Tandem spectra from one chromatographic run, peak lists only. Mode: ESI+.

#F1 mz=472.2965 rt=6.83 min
133.0873 15
135.1147 7
147.0830 8
161.1338 8
165.0648 7
170.0769 7
183.1208 9
197.9937 10
203.0511 8
209.1179 13
229.0989 8
243.1215 7
305.2526 9
315.1784 100
316.1812 14
349.2668 10
359.1545 10
359.2262 9
390.7010 11
391.0983 15
411.0483 8
411.2420 8
453.3350 8
455.3382 46
456.3380 29
457.3380 11
469.7832 8
470.3677 8

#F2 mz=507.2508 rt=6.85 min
152.0713 26
171.0591 25
191.0837 24
216.1329 24
220.0948 45
220.2003 26
243.1214 25
252.2427 25
260.2497 24
270.2168 29
292.1396 26
334.1273 29
347.1893 24
375.1893 28
385.2118 25
430.1441 25
442.2615 25
445.3288 45
446.8216 36
448.3027 58
463.3533 25
464.3372 38
470.3611 29
475.2909 100
479.3296 29
491.3391 25
496.3074 25
505.3044 44

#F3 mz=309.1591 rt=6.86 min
130.0766 63
144.0582 77
153.0519 68
162.0823 54
171.0825 49
183.0696 55
196.0304 52
214.9236 62
219.0886 55
220.9982 57
226.1031 100
235.1068 46
237.1124 65
273.2968 49
290.1704 52
307.1561 35
307.1902 43
307.2146 46

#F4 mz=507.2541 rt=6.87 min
111.0451 30
142.0637 27
148.0883 29
166.1246 28
189.1303 30
220.0938 76
261.1218 28
261.1908 27
289.1752 70
296.1763 29
305.1914 27
307.1874 55
309.2165 31
322.7007 30
342.8907 27
347.2038 30
355.1944 33
356.1363 27
381.1826 30
443.2575 30
445.3227 83
446.3333 100
448.3017 35
463.3410 64
464.3434 38
492.2461 31
504.3191 52
505.3137 52

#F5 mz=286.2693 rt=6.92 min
97.0978 18
111.1164 13
112.1169 14
115.0751 17
133.0638 13
133.1005 11
147.1164 11
151.1450 15
160.1122 11
166.1706 12
170.0428 13
178.8803 17
197.9233 11
202.0228 15
243.2699 14
258.2693 12
268.2587 13
268.2984 28
269.3078 12
270.1738 14
281.8719 11
284.1581 12
284.2865 11
284.3308 100

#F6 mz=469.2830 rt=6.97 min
123.0770 12
133.0858 11
144.1127 10
209.1214 11
226.9530 17
248.1319 10
262.2301 10
269.1607 9
292.9488 9
315.1799 57
316.1910 20
321.1151 10
369.6859 11
371.1832 9
387.2505 10
401.1197 12
409.1137 10
413.9810 12
436.2469 10
450.3392 16
455.3322 100
456.3434 14
466.2823 13
466.3210 16
466.5338 15
467.2749 17
467.3107 16
467.5308 27

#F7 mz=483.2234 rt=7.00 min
122.0178 35
133.0846 30
137.0456 72
142.0804 39
143.0639 35
152.0689 68
154.9853 35
180.0560 33
208.9536 31
209.0650 40
227.9857 31
231.1149 35
268.1861 46
271.1542 32
273.1552 31
279.1364 35
289.1543 32
373.1684 35
387.8270 33
392.2634 33
397.2326 39
417.3040 41
426.3515 35
463.2505 32
464.2874 35
479.3575 38
480.3261 49
481.2581 100

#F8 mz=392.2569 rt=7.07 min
149.0194 70
161.1286 61
169.1153 77
184.9019 55
189.1303 55
195.1175 67
204.1070 75
205.1259 89
211.1568 70
216.0450 80
226.0401 88
267.1769 88
281.1645 100
285.9187 73
309.1914 59
315.1430 78
321.2654 59
325.9723 75
331.1368 56
333.2619 58
349.1976 75
375.3046 69
377.2808 61
377.3271 69
381.2409 75
384.9640 89
389.2621 98
390.2668 83

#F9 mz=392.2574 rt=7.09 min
120.8928 62
167.0464 85
213.1680 67
214.0928 61
223.2278 51
250.0099 51
255.1802 65
272.9149 55
283.2132 64
302.0536 65
308.7400 58
315.1639 67
322.2824 78
330.8651 65
337.1449 65
349.0486 51
352.9515 78
353.1833 57
369.0400 55
389.2091 45
389.2643 54
390.2665 100

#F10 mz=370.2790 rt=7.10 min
91.0504 18
106.0852 100
114.1242 18
176.1261 18
208.1575 23
236.9711 19
259.1367 17
263.0429 26
268.2575 24
277.1650 20
279.1727 19
284.0207 17
290.1631 18
293.2079 33
309.2743 34
310.2890 15
352.3126 18
352.3388 22
352.7123 25
367.2857 18
368.2568 20
368.3028 18

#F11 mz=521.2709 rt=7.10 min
93.0683 56
127.0376 50
139.1335 74
151.0937 48
158.9963 56
197.1348 100
201.1697 51
205.1200 71
209.1520 49
211.1277 57
231.1691 61
239.0615 48
276.1953 49
282.2730 50
355.2317 49
357.3048 63
369.2617 70
375.2697 49
381.2134 52
382.1658 50
421.2025 49
421.2352 64
423.1158 49
430.1227 58
458.2531 60
476.2604 52
504.3353 57
509.7757 56

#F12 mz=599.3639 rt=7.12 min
111.0472 89
115.0411 69
149.0950 69
150.0659 62
158.9689 66
197.1182 65
219.2181 66
238.1336 70
252.1762 86
305.2159 69
347.2818 88
351.8538 69
415.2459 96
447.7976 70
456.2624 65
460.3046 64
471.3971 68
485.8310 64
505.2612 69
519.3071 66
526.2539 59
530.3608 59
534.7274 81
535.7585 61
597.2770 100
597.3325 76
597.7643 65
597.8422 65

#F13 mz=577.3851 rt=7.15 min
95.0581 7
95.0852 6
97.1012 8
111.1116 7
138.1404 5
140.1071 5
151.1452 9
165.1645 6
197.1883 10
197.2330 6
251.2749 8
293.3213 5
302.7773 5
308.7161 5
315.1646 6
349.3857 8
350.3889 9
361.3804 30
362.3855 7
379.3907 100
380.3946 43
397.4016 19
398.4099 8
399.4132 6
415.4120 46
416.4165 11
446.3172 5
448.2866 6

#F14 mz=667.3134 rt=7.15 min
100.1110 19
189.0868 21
203.1249 19
223.0559 20
226.9537 20
238.1400 22
242.1174 19
250.1332 21
265.1488 22
282.9526 23
317.2592 23
319.9939 19
336.1801 29
339.1563 22
339.2569 19
341.1469 21
354.1420 21
376.3130 31
385.1792 20
422.7075 22
487.2491 19
569.3793 22
599.4516 100
600.4486 39
608.4660 26
621.4225 25
664.3852 27
664.9495 43

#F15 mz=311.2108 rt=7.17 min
128.0646 49
138.0513 76
151.0546 71
161.1335 58
171.0771 70
179.0135 46
192.1053 51
257.2473 54
259.1688 63
263.1333 53
266.1792 74
270.1576 62
273.8756 49
309.1277 47
309.1667 78
309.1996 100
309.2402 55

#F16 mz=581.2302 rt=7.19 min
226.9517 19
306.3215 17
361.3843 25
363.3928 19
379.3908 40
380.3946 60
381.3930 28
394.2289 16
397.4019 21
398.4037 33
407.2174 15
416.4161 43
421.2362 54
422.2436 22
435.2518 18
479.2444 27
480.2460 19
481.2493 15
493.2620 17
494.2628 100
495.2668 48
496.2939 15
508.2811 30
535.2849 16
553.2744 74
554.2762 37
555.2830 15
579.3430 28

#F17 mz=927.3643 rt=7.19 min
135.0056 10
234.1065 9
313.0231 9
329.2019 8
331.1506 8
352.2263 9
353.1679 9
373.1676 12
387.2386 8
433.7944 9
485.3213 8
487.3353 9
499.2962 8
505.2529 8
514.2490 8
517.2470 11
527.7646 9
568.3144 8
588.2867 26
589.2897 10
590.2891 8
667.2273 10
696.8601 8
716.3708 100
717.3729 40
718.3708 26
776.9196 8
799.3989 9

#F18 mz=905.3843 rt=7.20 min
172.1294 16
178.1225 10
216.1177 8
261.1421 8
283.1592 8
283.1894 9
284.1414 10
293.1473 10
349.1761 23
377.1255 8
388.9044 8
433.2310 12
465.2567 9
481.2926 8
482.2815 9
483.2672 22
500.2969 21
502.3123 8
549.3041 11
566.3029 69
567.3038 23
611.3673 12
694.3868 100
695.3859 30
696.4007 16
697.4188 8
888.4945 9
903.5642 13

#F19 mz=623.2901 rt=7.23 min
131.0835 100
157.1026 71
158.9610 73
163.1120 75
170.0504 76
183.0583 68
203.1810 68
217.1574 76
226.0666 68
226.9410 75
229.1977 69
240.1238 68
287.0969 73
289.1537 73
311.2480 69
331.9405 73
412.6906 76
446.2318 75
473.1387 90
532.4145 85
541.7474 69
579.1760 81
580.3066 83
596.3969 76
615.3054 73
619.9041 78
620.3528 86
621.3280 98

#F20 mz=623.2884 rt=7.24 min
161.0779 86
161.0956 80
173.1156 76
208.1317 85
223.1743 75
229.1045 76
244.1210 76
271.1526 83
281.1676 75
289.1100 88
290.0581 81
315.1851 100
335.0729 86
367.2952 81
406.7665 75
440.8935 75
443.2320 76
476.0736 76
531.3916 76
556.2651 95
564.2431 76
602.3549 85
606.3511 90
608.3843 93
611.8165 78
620.4326 81
620.5934 76
621.2678 81

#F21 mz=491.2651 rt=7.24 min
151.0716 71
157.0828 82
167.9863 78
171.1173 69
173.0580 65
173.0867 87
188.0699 82
215.0866 75
220.9387 100
226.9502 76
235.1308 67
242.2872 76
243.1241 71
269.1349 93
277.1484 67
281.1843 71
330.0186 75
334.2467 82
337.1563 91
384.4485 65
404.6665 98
417.2508 67
441.3190 84
468.7133 100
470.4552 73
471.7465 93
473.2256 67
489.3893 85

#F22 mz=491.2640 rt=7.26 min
139.1335 65
176.0997 61
199.0913 68
207.1426 65
215.0896 59
216.9231 100
220.0908 62
226.9563 58
242.8760 62
253.1343 65
267.2028 58
273.0859 66
288.9223 87
292.1935 58
292.2752 74
326.9139 71
360.2180 58
377.2110 72
405.1631 62
411.3825 66
428.7457 74
455.3359 59
456.2577 71
460.8080 65
471.7294 70
472.7628 71
489.2579 80
489.2970 88

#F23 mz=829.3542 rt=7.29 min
150.0584 33
190.0890 25
217.0843 28
219.8310 26
225.1165 22
226.9417 24
229.1225 25
229.1587 24
264.2123 24
319.1893 23
319.2675 28
375.1462 28
385.7838 22
499.0140 31
559.3195 26
594.3508 100
595.3522 44
628.8786 40
630.8660 29
643.3435 32
645.3512 24
654.2933 26
687.4123 25
708.3793 23
735.3264 24
746.2765 25
760.2014 25
784.7543 24

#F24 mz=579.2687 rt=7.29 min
111.1163 84
121.0634 64
135.0727 72
173.1208 64
179.0879 64
199.0586 71
221.0303 76
227.1241 71
233.1457 72
245.0576 76
246.0616 90
249.2083 86
255.1929 86
276.1225 78
293.1261 71
316.1572 76
329.1733 76
331.1437 67
359.2027 67
365.3168 67
380.4018 67
494.2651 81
501.3636 69
576.3582 76
576.4038 100
576.7607 71
577.3520 79
577.3903 67

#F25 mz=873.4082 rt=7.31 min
121.0962 11
144.0531 12
155.0842 11
158.9611 12
159.0791 14
224.1651 11
227.9524 14
269.9547 11
340.1619 12
410.2893 12
556.3541 12
558.9854 10
620.3644 18
641.3773 14
641.4599 10
676.3713 12
685.4730 15
703.5208 11
731.3068 14
732.4185 10
741.3708 10
760.4429 100
761.4481 73
762.4221 25
762.4625 22
779.9068 11
870.4890 15
871.4816 11

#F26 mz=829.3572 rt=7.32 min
131.0927 33
137.0618 31
164.1454 38
218.1732 31
226.9412 30
247.0832 41
283.9435 31
288.2006 30
313.2909 36
341.1755 41
350.8798 31
362.9310 34
363.1466 34
371.1566 31
413.2529 31
417.1694 53
419.2364 31
480.2852 33
491.2616 37
508.2211 41
517.3313 31
594.3450 100
595.3573 41
643.3297 57
653.4282 32
715.3901 31
716.3983 40
827.4996 37

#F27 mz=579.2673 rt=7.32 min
109.0973 75
145.0626 79
161.0981 75
173.0736 80
215.1449 98
215.1654 96
220.0670 93
221.1220 73
222.0669 80
230.0390 77
236.1019 73
315.1655 100
335.2368 79
345.1858 73
354.1748 71
377.0137 79
395.1647 70
397.3524 71
419.1671 91
425.2957 71
445.2238 91
474.1349 96
493.2393 70
502.9151 70
508.4185 70
535.0671 88
554.7877 71
573.2872 71

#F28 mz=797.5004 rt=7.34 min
119.0859 17
132.9170 16
141.0717 20
145.1043 22
190.1357 16
196.1275 21
201.1273 27
217.1605 16
249.1612 20
254.2099 24
265.9746 19
281.2243 31
313.2746 26
454.2368 16
543.4580 24
562.9819 17
635.4923 18
671.5383 17
707.5556 27
725.5588 47
743.5806 69
744.5777 29
761.5892 58
762.5933 26
779.6003 100
780.6026 51
781.6225 21
795.5264 26

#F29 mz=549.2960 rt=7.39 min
110.0408 51
111.0387 44
133.0615 52
136.1131 53
141.0504 57
142.0565 50
143.0210 50
155.0656 44
168.0586 52
171.0614 68
232.0897 57
244.1241 62
279.1694 41
307.8631 50
363.1619 44
366.8988 48
369.8546 46
435.2466 47
435.7199 59
448.2562 45
462.2485 56
465.2436 48
468.1536 43
469.2736 50
476.5644 48
530.8047 44
546.3982 100
547.3457 64

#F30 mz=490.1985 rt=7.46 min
105.0723 56
121.0613 83
127.0377 56
147.1214 58
158.9638 75
159.1168 62
186.0861 69
191.1028 56
194.1210 55
210.0681 69
213.0141 63
214.0854 69
218.0911 68
287.1547 86
298.1965 65
305.9913 56
340.2686 77
365.1609 72
385.7177 52
407.6903 58
429.2650 72
447.1618 65
451.2862 52
458.7731 72
465.3296 62
487.3572 61
488.2477 100
488.3513 53

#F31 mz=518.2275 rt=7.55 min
99.0446 73
105.0670 59
107.0867 69
109.0600 68
148.9758 59
181.0906 69
197.1311 71
202.1190 59
220.1380 63
221.1636 64
235.1186 64
250.1421 65
259.9220 64
314.8532 60
363.6665 77
371.1530 60
389.1444 64
399.3249 64
407.2946 61
413.2086 61
417.9991 73
422.3059 68
450.2004 73
461.6755 60
475.3491 61
504.0941 69
515.3218 96
516.2992 100

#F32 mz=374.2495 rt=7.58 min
95.0852 67
121.0943 52
129.0958 60
129.9836 53
157.8745 59
158.1146 60
161.1312 49
167.0621 78
204.9836 60
244.9272 51
254.3009 62
271.9301 49
284.2861 66
288.9128 64
308.2477 66
309.0446 55
313.8270 74
331.2891 55
338.3338 53
340.1662 67
343.1636 53
348.6589 68
354.3514 59
355.1909 84
355.2997 52
359.3026 100
370.6974 60
372.2459 70

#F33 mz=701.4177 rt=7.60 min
158.9603 45
172.1223 47
216.1386 30
226.9482 65
247.1773 37
247.2086 35
270.9956 34
320.1395 31
374.3069 55
382.1757 83
383.1749 32
384.1711 100
384.2460 31
385.1660 33
427.1548 34
430.9101 49
437.0961 41
440.2007 34
454.7208 31
477.3035 31
511.3034 39
543.3035 67
562.3028 43
566.7987 34
630.4470 35
637.8827 35
697.3955 41
699.3632 83

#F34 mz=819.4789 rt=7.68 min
125.0585 47
135.0035 43
211.1076 55
238.9633 63
251.1440 42
274.9634 44
286.1004 42
306.1376 45
334.6691 55
357.2110 54
405.2224 100
407.1964 45
429.2775 50
442.3071 50
453.2835 47
463.3241 45
497.3029 69
540.2026 50
579.3685 43
611.4628 48
618.8553 46
656.8105 48
695.4020 44
725.3097 52
800.0117 43
801.3967 44
816.5083 46
817.5038 45

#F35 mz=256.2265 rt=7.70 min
116.1106 94
127.1364 94
135.1122 85
149.1313 75
158.1521 88
163.0766 88
212.1439 75
214.1744 100
254.1580 77

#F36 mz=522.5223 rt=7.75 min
169.1231 73
206.1245 75
207.0798 66
226.9436 58
242.1450 76
253.1250 58
304.7155 76
308.1567 66
309.1949 66
313.2667 63
337.1416 63
342.1824 60
348.1899 73
356.1702 72
360.2107 70
369.1435 100
374.2214 61
383.3261 58
390.8972 63
403.7468 85
426.7913 57
430.9282 73
441.8094 60
471.7470 67
486.2520 75
503.3353 84
519.7288 61
520.3161 61

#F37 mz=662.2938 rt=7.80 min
144.9861 38
150.1048 34
165.0952 40
165.1566 31
239.1262 31
240.1242 31
304.1980 39
341.1758 30
346.1257 30
367.2268 34
369.2542 73
381.2019 30
425.2018 31
441.2981 100
442.2955 41
460.3115 39
467.3620 31
503.2891 64
504.2917 38
505.2919 31
532.9709 40
600.3880 62
618.3947 34
628.8641 30
630.3768 42
656.3617 36
659.4171 50
660.3934 32

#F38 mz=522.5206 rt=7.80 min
118.0612 63
155.0595 87
193.0137 65
199.1963 82
219.2121 73
243.1583 63
263.2334 67
264.2610 80
283.1999 70
285.0176 78
287.1479 65
295.9195 62
302.1816 93
351.0143 65
355.0931 77
360.1900 100
368.8223 63
382.1854 67
388.0306 77
394.2124 78
402.9754 73
414.0302 65
440.3299 82
446.2114 70
482.7263 80
491.2708 72
515.2295 85
520.4409 70

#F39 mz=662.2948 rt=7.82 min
129.0912 17
135.8928 17
142.0543 15
182.0778 28
226.9479 23
240.1860 16
249.1835 14
275.8980 13
319.2963 13
327.2344 14
342.1911 13
381.2750 30
389.1996 15
399.2825 22
441.2952 100
442.2954 18
459.3076 60
488.3252 14
503.2949 97
512.3028 15
540.3646 14
591.3117 13
619.8904 15
631.8517 14
633.3831 13
640.9217 16
656.1123 14
660.5333 14

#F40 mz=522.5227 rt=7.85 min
97.0293 81
117.0193 64
166.1374 100
184.1316 56
197.1321 67
207.1398 58
212.1612 56
216.9203 67
219.0737 58
259.1400 62
263.1722 77
293.1706 61
299.8206 58
312.9603 62
324.2036 65
360.1955 61
367.2307 58
392.7679 64
412.2791 65
416.8610 77
465.1838 64
469.2006 58
497.4024 78
498.9790 62
507.5008 68
520.2822 59
520.3911 64
520.5727 72

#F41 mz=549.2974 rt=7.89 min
111.1167 31
123.0794 25
169.0972 25
171.0611 25
184.0749 26
220.9270 30
221.1578 27
246.1229 33
262.9269 31
276.1227 26
295.2217 26
302.1644 25
311.9298 32
318.7383 27
319.1967 26
337.2219 37
362.1997 34
379.3937 50
415.4175 35
421.2133 47
474.7291 26
486.3089 27
499.2412 31
519.8284 26
546.3602 43
546.3988 42
547.3570 100
547.4955 50

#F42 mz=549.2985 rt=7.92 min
148.0520 38
159.1143 58
178.0803 42
196.0218 39
199.1009 49
224.0730 40
228.1570 48
243.1212 47
306.8900 39
324.1928 41
333.2873 39
346.9147 38
383.2325 47
416.4265 43
421.2211 50
422.2202 41
432.8694 45
480.9924 41
483.3779 45
487.2879 45
499.9572 40
507.2890 46
522.2492 40
525.3138 41
531.7773 41
546.4108 100
547.2900 54
547.3764 90

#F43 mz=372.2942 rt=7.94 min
109.1078 10
116.0677 8
124.1080 9
129.9812 8
138.1285 13
140.0009 12
146.1095 9
151.1427 9
182.9940 8
201.1105 11
239.1078 10
243.2515 10
251.2260 9
269.2656 8
283.2569 11
288.9242 8
290.8959 12
301.2313 13
324.1140 12
325.1285 11
332.1912 9
345.8778 9
353.3069 8
354.3338 100
355.3408 24
356.3474 11
370.1686 9
370.2720 19

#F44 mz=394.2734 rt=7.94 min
125.0941 77
151.0864 100
169.0946 72
181.9914 68
361.2650 74
362.1997 77
367.9593 75
375.2930 87
377.3889 70
378.3017 66
391.8103 77

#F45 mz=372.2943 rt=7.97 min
92.0653 5
95.0851 6
116.0742 4
123.1126 6
134.0804 6
162.0873 4
181.1577 4
195.2065 4
197.1266 5
232.9152 4
280.3051 5
288.9243 5
299.0701 5
303.0991 4
303.2654 4
308.3349 4
313.1857 4
313.8818 7
320.7058 5
330.2142 5
333.7344 4
337.0065 5
351.2569 4
354.2877 4
354.3347 100
355.3355 30
369.3129 5
370.2339 6

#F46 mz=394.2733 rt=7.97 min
94.0770 67
121.0701 66
163.0792 62
163.1479 72
175.1163 100
224.1505 76
256.2655 71
264.9603 71
281.8890 76
375.1891 66
375.3124 66
383.2210 90
391.3222 76
391.7198 64
392.2635 60

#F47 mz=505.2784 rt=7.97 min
85.0268 75
112.0517 98
127.0341 92
135.1145 70
142.0614 76
165.0186 76
174.0989 68
197.1294 83
199.0945 65
239.1664 70
243.1182 67
262.2112 70
263.1142 73
298.2620 70
307.2248 67
357.1810 79
367.2003 68
377.1947 94
377.6636 67
378.2012 95
392.2241 73
437.2335 73
437.7828 70
443.3205 68
459.1357 71
488.1010 67
502.3738 100
502.6883 83

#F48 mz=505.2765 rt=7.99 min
121.1008 37
123.0750 36
171.0629 39
177.1072 61
184.1353 100
243.1173 39
245.1388 40
263.2819 42
288.9208 40
297.1805 40
319.2287 37
332.2456 38
337.7043 37
355.2319 38
368.9026 41
379.8668 39
395.2086 38
438.2282 37
440.1797 37
441.1404 39
463.1776 42
467.9171 37
468.7913 43
473.8062 43
481.1670 39
502.3775 82
503.3748 55
503.7716 40

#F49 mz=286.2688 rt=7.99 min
103.0729 60
107.0909 65
147.1118 60
175.9097 69
267.2582 65
284.3194 100

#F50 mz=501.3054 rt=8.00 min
153.9738 63
161.1311 63
162.1303 70
186.0834 51
197.0958 67
210.8591 56
226.9474 100
236.9896 53
294.9346 77
314.2817 71
315.1841 60
318.8698 53
338.1506 69
359.2370 57
362.1959 54
413.2897 54
414.8323 63
418.0318 83
420.6966 53
425.8463 54
440.9315 59
443.2659 73
455.2682 61
460.1123 60
465.2782 63
484.3627 56
487.2352 57
501.3006 53

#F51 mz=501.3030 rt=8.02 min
110.1015 47
113.0142 71
130.0402 69
185.8854 69
186.0780 53
243.1275 62
245.0205 54
251.2418 55
269.0340 53
284.2054 56
299.2043 59
337.1617 100
347.1779 77
357.2562 53
360.1805 56
377.2013 62
382.0495 50
387.8975 50
397.2445 73
411.8148 49
433.1988 54
463.3105 49
465.4414 47
467.3149 53
481.2413 54
483.3806 50
499.3184 65
499.3907 51

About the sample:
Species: Cyanobacteria
MS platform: maXis
Preparation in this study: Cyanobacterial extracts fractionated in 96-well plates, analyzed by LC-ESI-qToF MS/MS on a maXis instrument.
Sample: method: LC-ESI-qToF MS/MS, maXis
Dataset: Cyanobacteria
Repository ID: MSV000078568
